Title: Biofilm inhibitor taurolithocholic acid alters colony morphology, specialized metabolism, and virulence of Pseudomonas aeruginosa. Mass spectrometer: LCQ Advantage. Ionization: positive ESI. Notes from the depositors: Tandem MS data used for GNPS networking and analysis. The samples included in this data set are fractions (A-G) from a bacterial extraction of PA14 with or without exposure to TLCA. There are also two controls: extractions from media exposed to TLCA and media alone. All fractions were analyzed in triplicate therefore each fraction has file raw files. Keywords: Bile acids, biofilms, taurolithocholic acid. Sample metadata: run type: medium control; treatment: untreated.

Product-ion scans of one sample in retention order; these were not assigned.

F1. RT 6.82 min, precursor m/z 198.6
- LARGE: 110.5 154.6 161.7 162.4 169.3 170.5
- MEDIUM: 128.3 138.8 151.8 163.1 164.0 166.0 166.8 171.4 174.4 177.6 179.3 180.6 184.3 198.8
- SMALL: 84.1 156.6

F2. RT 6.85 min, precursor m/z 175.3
- LARGE: 139.7 146.6 148.6 160.3 167.6
- MEDIUM: 151.8 165.6

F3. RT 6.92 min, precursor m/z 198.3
- LARGE: 154.9 161.7 162.5 169.5 170.8 171.8 180.4
- MEDIUM: 138.6 141.5 142.7 155.9 156.9 160.7 166.2 168.3 178.2 188.5
- SMALL: 144.3 183.5

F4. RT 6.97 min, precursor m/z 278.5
- LARGE: 148.7 189.0 189.9 190.8 204.7 207.4 208.4
- MEDIUM: 133.4 175.4 203.7 206.6 221.5 222.4 232.4 278.2
- SMALL: 134.4 223.3 250.5

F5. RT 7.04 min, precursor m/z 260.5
- LARGE: 172.6 190.3
- MEDIUM: 204.6 208.3 260.5

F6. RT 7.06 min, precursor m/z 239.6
- LARGE: 162.3 162.9 204.3 206.5 230.0
- MEDIUM: 150.8 176.4 195.7 209.6 210.4 229.4 236.9

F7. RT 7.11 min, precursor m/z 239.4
- LARGE: 162.7 204.4
- MEDIUM: 109.9 134.5 136.8 140.9 151.0 176.1 192.9 210.7 222.8 224.4 225.3

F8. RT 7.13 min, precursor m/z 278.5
- LARGE: 188.6 189.5 190.7 204.6 207.4 208.5 221.7 240.4
- MEDIUM: 212.7 226.2 236.5 247.7 249.2 250.4 263.4

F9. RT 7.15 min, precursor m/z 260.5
- LARGE: 190.3 207.9
- MEDIUM: 172.6 204.3

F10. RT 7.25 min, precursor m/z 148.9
- LARGE: 105.9 116.5 130.7 149.1
- MEDIUM: 60.7 120.5 129.8 143.7
- SMALL: 92.3

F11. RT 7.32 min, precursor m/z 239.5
- LARGE: 162.8 164.1 197.2 224.3
- MEDIUM: 108.8 216.6 220.6 225.4

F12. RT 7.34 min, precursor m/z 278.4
- LARGE: 148.9 188.6 190.0 204.4 205.7 206.4 207.3 208.5 221.2 226.3
- MEDIUM: 190.8 201.6 222.4 233.8 246.1 249.6 260.0
- SMALL: 203.5 215.9 225.5 232.5 264.3
